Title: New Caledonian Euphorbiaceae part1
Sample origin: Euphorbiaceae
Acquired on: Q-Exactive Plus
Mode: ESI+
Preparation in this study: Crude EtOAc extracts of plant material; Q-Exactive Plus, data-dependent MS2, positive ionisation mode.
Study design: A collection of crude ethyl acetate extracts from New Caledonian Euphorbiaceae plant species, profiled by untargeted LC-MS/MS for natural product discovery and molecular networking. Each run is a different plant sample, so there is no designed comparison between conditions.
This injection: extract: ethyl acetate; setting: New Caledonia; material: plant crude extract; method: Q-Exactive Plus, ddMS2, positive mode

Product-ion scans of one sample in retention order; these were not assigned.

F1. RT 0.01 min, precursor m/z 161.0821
54.035|71 67.030|70 68.050|328 79.030|74 92.050|63
93.045|487 93.973|39 94.040|45 95.061|152 96.045|261
105.070|48 111.056|64 119.060|244 120.056|763 121.064|284
134.071|169 161.082|1000

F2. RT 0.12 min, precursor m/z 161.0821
53.058|31 54.034|141 68.050|384 69.045|75 79.030|126
80.050|38 92.050|72 93.045|644 95.061|197 96.045|241
108.056|36 111.056|39 119.061|216 120.056|806 121.064|277
134.071|189 142.173|31 161.082|1000

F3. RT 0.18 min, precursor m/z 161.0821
54.035|52 67.030|56 68.050|393 69.045|56 79.030|90
79.042|36 92.050|150 93.045|771 95.061|230 96.045|174
111.056|70 119.060|241 120.056|915 121.064|275 134.072|180
136.051|40 161.082|1000

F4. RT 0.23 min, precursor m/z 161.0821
68.050|282 68.981|46 77.882|54 79.029|88 93.045|528
95.061|120 96.045|210 107.986|48 108.056|56 119.060|193
120.056|688 121.064|214 134.071|94 161.082|1000

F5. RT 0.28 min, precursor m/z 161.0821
54.035|76 67.030|38 68.050|342 69.045|66 79.029|154
92.050|124 93.045|563 95.061|180 96.045|201 105.045|36
107.061|43 108.056|77 119.061|189 120.056|668 121.064|213
134.071|171 144.056|52 161.082|1000

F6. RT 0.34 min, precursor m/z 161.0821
54.034|85 68.050|375 69.045|44 79.030|93 93.045|716
95.061|313 96.045|209 119.060|262 120.056|889 121.063|309
134.071|226 161.082|1000

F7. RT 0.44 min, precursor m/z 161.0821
52.073|48 54.035|51 68.050|270 69.045|92 79.030|82
93.045|611 95.061|96 96.045|216 107.060|72 108.056|66
111.056|92 119.061|78 120.056|843 121.063|311 134.071|89
161.082|1000

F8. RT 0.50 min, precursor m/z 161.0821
54.034|63 68.050|328 69.045|47 79.030|87 93.045|588
95.061|260 96.045|180 108.055|44 111.055|62 119.061|230
120.056|758 121.064|301 134.071|102 161.082|1000

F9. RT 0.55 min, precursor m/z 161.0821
54.034|126 68.050|332 69.045|121 79.029|159 92.050|116
93.045|719 94.040|31 94.053|32 95.061|193 96.045|250
111.056|69 119.061|237 120.056|833 121.064|226 134.071|142
136.051|41 145.848|32 161.082|1000

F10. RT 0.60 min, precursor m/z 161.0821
54.034|140 68.050|298 69.045|48 79.030|137 92.050|64
93.045|594 94.040|57 95.061|69 96.045|183 105.045|41
108.055|36 111.055|61 119.060|178 120.056|653 121.064|296
125.135|34 134.071|205 161.082|1000

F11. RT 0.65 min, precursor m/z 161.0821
54.035|73 66.035|41 68.050|373 79.030|57 93.045|680
95.061|81 96.045|292 108.056|49 111.056|68 119.061|107
120.056|901 121.064|294 134.072|149 161.082|1000

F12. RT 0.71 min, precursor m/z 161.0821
54.034|97 55.000|43 67.030|73 68.050|325 79.029|231
92.050|89 93.045|804 95.061|227 96.045|310 107.061|92
111.056|64 119.060|193 120.056|940 121.063|280 134.071|209
136.051|49 161.082|1000

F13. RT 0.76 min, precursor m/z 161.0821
54.035|86 68.050|380 69.046|56 79.030|104 92.050|184
93.045|834 95.061|267 96.045|239 105.045|53 111.056|75
119.061|259 120.056|950 121.064|341 134.071|206 135.155|42
161.082|1000

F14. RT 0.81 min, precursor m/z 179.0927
56.014|287 68.050|49 95.061|265 96.056|36 97.040|136
97.076|43 105.070|54 110.072|94 112.087|43 120.056|44
136.087|105 137.082|1000 137.107|41 138.086|40 138.102|60
161.082|49 161.132|40 179.092|145

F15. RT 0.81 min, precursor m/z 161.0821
54.034|69 67.030|59 68.050|273 69.045|52 79.030|184
80.037|62 93.045|432 95.061|124 96.045|153 105.070|92
107.061|50 111.055|52 119.060|124 119.086|95 120.056|725
121.064|438 134.071|183 161.082|1000

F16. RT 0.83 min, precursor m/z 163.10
71.941|32 72.938|267 84.960|146 90.948|123 112.967|64
113.964|1000 131.974|331

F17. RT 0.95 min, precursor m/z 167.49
61.011|247 62.019|68 62.991|168 71.930|116 72.938|89
78.014|341 79.022|574 89.940|56 90.948|171 114.986|85
116.909|168 134.920|1000 134.956|120 141.016|71 143.967|72
150.951|185 152.930|379 157.011|375

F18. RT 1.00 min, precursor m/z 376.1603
60.054|35 61.011|33 81.034|41 84.065|32 85.029|431
97.029|91 119.049|296 127.039|70 135.044|290 137.060|162
147.044|1000 149.060|232 151.075|69 167.070|440 179.070|811
180.075|52 225.886|70

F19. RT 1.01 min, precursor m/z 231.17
55.055|51 85.980|282 101.060|44 114.092|1000 115.095|50
131.118|206 213.160|116 214.144|52

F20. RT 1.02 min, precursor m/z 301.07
61.011|75 62.019|1000 64.951|63 71.930|110 134.920|69
149.059|66 151.959|84 161.943|154 177.054|68 179.954|89
188.047|81 193.032|54 206.057|97 221.081|739 222.085|63
223.943|182 236.049|81 237.057|71

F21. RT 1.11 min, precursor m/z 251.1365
61.011|34 62.019|26 65.046|28 65.050|29 73.047|27
91.058|28 145.028|31 157.011|30 177.054|233 191.179|30
194.990|22 233.103|22 233.126|661 234.110|25 234.129|65
251.136|1000

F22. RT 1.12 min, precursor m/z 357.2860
96.081|143 113.108|43 114.091|889 115.095|30 131.118|317
209.165|239 226.191|75 227.175|1000 228.178|75 244.202|538
245.205|53 322.249|95 339.275|122 340.259|330 341.262|46
357.286|479

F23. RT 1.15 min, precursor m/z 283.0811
69.034|42 81.034|66 85.029|60 89.060|268 95.049|50
121.029|1000 122.032|39 133.086|56 139.039|123

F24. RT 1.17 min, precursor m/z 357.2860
69.070|31 96.081|154 113.107|47 114.091|1000 131.118|332
132.044|65 209.164|247 226.191|93 227.175|994 228.179|78
244.202|625 245.205|41 322.248|138 339.275|148 340.259|335
341.263|47 357.286|523

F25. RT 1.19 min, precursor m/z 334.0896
53.515|18 65.554|108 72.109|24 73.534|24 79.414|19
82.114|23 85.670|19 100.562|21 116.437|24 131.390|22
145.451|20 172.037|38 178.372|27 204.663|21 334.090|1000

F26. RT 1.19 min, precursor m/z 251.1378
145.028|147 177.055|1000 178.058|79 233.126|583 234.111|338
251.136|135

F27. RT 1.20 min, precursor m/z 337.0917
131.049|538 187.039|564 189.055|229 191.070|1000 193.086|106
197.060|146 204.041|424 213.055|110 215.070|127 217.050|275
218.057|254 219.064|471 231.066|124 235.060|118 245.045|489
260.068|566 262.047|375 277.071|526

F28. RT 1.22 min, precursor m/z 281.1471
64.989|10 64.992|22 153.100|185 281.147|1000

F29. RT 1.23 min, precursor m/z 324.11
61.011|46 62.019|50 81.034|58 134.956|91 146.849|39
163.039|584 197.911|41 228.928|326 229.930|41 230.907|88
245.932|283 246.938|308 263.942|403 294.178|418 312.730|38
324.105|1000

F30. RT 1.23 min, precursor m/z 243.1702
67.055|36 85.065|273 113.060|214 114.092|1000 115.095|58
131.118|126
